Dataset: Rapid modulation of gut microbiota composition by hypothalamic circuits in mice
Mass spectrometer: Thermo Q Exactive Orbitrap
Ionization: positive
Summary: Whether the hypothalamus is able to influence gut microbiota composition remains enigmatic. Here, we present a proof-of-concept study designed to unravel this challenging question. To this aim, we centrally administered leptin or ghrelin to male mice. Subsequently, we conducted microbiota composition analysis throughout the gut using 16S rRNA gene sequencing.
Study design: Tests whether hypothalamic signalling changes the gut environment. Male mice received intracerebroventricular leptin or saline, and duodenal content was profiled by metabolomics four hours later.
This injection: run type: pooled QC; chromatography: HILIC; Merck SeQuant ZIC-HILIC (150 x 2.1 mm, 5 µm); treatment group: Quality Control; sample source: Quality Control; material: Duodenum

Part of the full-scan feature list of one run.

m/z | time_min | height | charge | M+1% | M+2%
110.522 | 7.30 | 7.5e4 | - | - | -
170.092 | 7.30 | 7.5e4 | - | - | -
213.123 | 7.30 | 7.4e4 | - | - | -
93.045 | 7.30 | 7.4e4 | - | - | -
224.128 | 7.30 | 6.8e4 | - | - | -
282.279 | 7.30 | 6.7e4 | - | - | -
89.507 | 7.30 | 6.0e4 | - | - | -
73.084 | 7.30 | 5.7e4 | - | - | -
521.512 | 7.30 | 5.4e4 | - | - | -
400.321 | 7.30 | 5.4e4 | - | - | -
109.072 | 7.30 | 4.6e4 | - | - | -
138.043 | 7.36 | 1.7e6 | - | - | -
89.042 | 7.36 | 1.5e6 | - | - | -
270.085 | 7.36 | 1.2e6 | - | - | -
108.064 | 7.36 | 5.8e5 | - | - | -
219.136 | 7.36 | 4.2e5 | - | - | -
159.065 | 7.36 | 4.0e5 | - | - | -
60.081 | 7.36 | 3.6e5 | - | - | -
101.071 | 7.36 | 1.8e5 | - | - | -
84.044 | 7.36 | 1.4e5 | - | - | -
400.219 | 7.36 | 1.2e5 | - | - | -
92.037 | 7.36 | 8.3e4 | - | - | -
143.118 | 7.36 | 7.4e4 | - | - | -
109.022 | 7.36 | 7.3e4 | - | - | -
355.284 | 7.36 | 7.0e4 | - | - | -
170.117 | 7.36 | 6.7e4 | - | - | -
80.037 | 7.36 | 6.3e4 | - | - | -
86.023 | 7.36 | 4.7e4 | - | - | -
497.133 | 7.41 | 1.5e6 | 1 | 27 | -
86.096 | 7.41 | 1.4e6 | - | - | -
514.160 | 7.41 | 8.5e5 | 1 | 25 | -
112.050 | 7.41 | 6.4e5 | - | - | -
83.080 | 7.41 | 5.3e5 | - | - | -
159.157 | 7.41 | 4.2e5 | - | - | -
316.284 | 7.41 | 3.9e5 | - | - | -
499.250 | 7.41 | 3.7e5 | - | - | -
210.112 | 7.41 | 3.5e5 | - | - | -
102.055 | 7.41 | 3.1e5 | - | - | -
215.139 | 7.41 | 2.7e5 | - | - | -
61.029 | 7.41 | 1.7e5 | - | - | -
136.076 | 7.41 | 1.7e5 | - | - | -
152.107 | 7.41 | 1.2e5 | - | - | -
181.097 | 7.41 | 7.8e4 | - | - | -
167.089 | 7.41 | 5.5e4 | - | - | -
167.118 | 7.41 | 5.3e4 | - | - | -
140.071 | 7.41 | 4.7e4 | - | - | -
226.144 | 7.41 | 4.5e4 | - | - | -
91.058 | 7.41 | 4.2e4 | - | - | -
788.543 | 7.47 | 1.2e6 | 1 | 40 | 10
60.045 | 7.47 | 9.2e5 | - | - | -
72.081 | 7.47 | 7.0e5 | - | - | -
505.192 | 7.47 | 5.0e5 | - | - | -
73.076 | 7.47 | 4.3e5 | - | - | -
439.291 | 7.47 | 3.3e5 | - | - | -
514.302 | 7.47 | 3.2e5 | - | - | -
196.097 | 7.47 | 2.8e5 | - | - | -
124.076 | 7.47 | 2.6e5 | - | - | -
267.145 | 7.47 | 1.9e5 | - | - | -
387.260 | 7.47 | 1.7e5 | - | - | -
165.102 | 7.47 | 1.2e5 | - | - | -
180.102 | 7.47 | 7.8e4 | - | - | -
199.180 | 7.47 | 6.9e4 | - | - | -
162.076 | 7.47 | 4.5e4 | - | - | -
222.097 | 7.52 | 1.8e6 | - | - | -
204.087 | 7.52 | 1.3e6 | - | - | -
221.095 | 7.52 | 1.2e6 | - | - | -
362.209 | 7.52 | 1.2e6 | 1 | 18 | -
332.189 | 7.52 | 3.7e5 | - | - | -
148.097 | 7.52 | 3.2e5 | - | - | -
144.065 | 7.52 | 2.3e5 | - | - | -
126.055 | 7.52 | 2.1e5 | - | - | -
586.359 | 7.52 | 1.4e5 | - | - | -
218.103 | 7.52 | 1.3e5 | - | - | -
138.055 | 7.52 | 1.2e5 | - | - | -
110.060 | 7.52 | 1.1e5 | - | - | -
227.175 | 7.52 | 6.4e4 | - | - | -
152.058 | 7.52 | 4.5e4 | - | - | -
144.102 | 7.58 | 1.7e6 | - | - | -
342.238 | 7.58 | 1.6e6 | 1 | 17 | -
494.360 | 7.58 | 5.4e5 | - | - | -
168.065 | 7.58 | 1.1e5 | - | - | -
96.044 | 7.58 | 8.2e4 | - | - | -
526.292 | 7.63 | 1.6e6 | - | - | -
464.313 | 7.63 | 1.3e6 | - | - | -
415.291 | 7.63 | 9.2e5 | 1 | 24 | -
467.332 | 7.63 | 8.7e5 | - | - | -
118.123 | 7.63 | 6.6e5 | - | - | -
532.294 | 7.63 | 2.4e5 | - | - | -
230.152 | 7.63 | 1.9e5 | - | - | -
141.102 | 7.63 | 1.6e5 | - | - | -
232.167 | 7.63 | 1.2e5 | - | - | -
300.191 | 7.63 | 7.3e4 | - | - | -
318.191 | 7.69 | 1.5e6 | - | - | -
318.181 | 7.69 | 1.5e6 | - | - | -
84.057 | 7.69 | 1.3e6 | - | - | -
304.211 | 7.69 | 6.0e5 | - | - | -
142.026 | 7.69 | 4.1e5 | - | - | -
500.304 | 7.69 | 3.3e5 | - | - | -
86.060 | 7.69 | 2.6e5 | - | - | -
459.317 | 7.69 | 1.7e5 | - | - | -
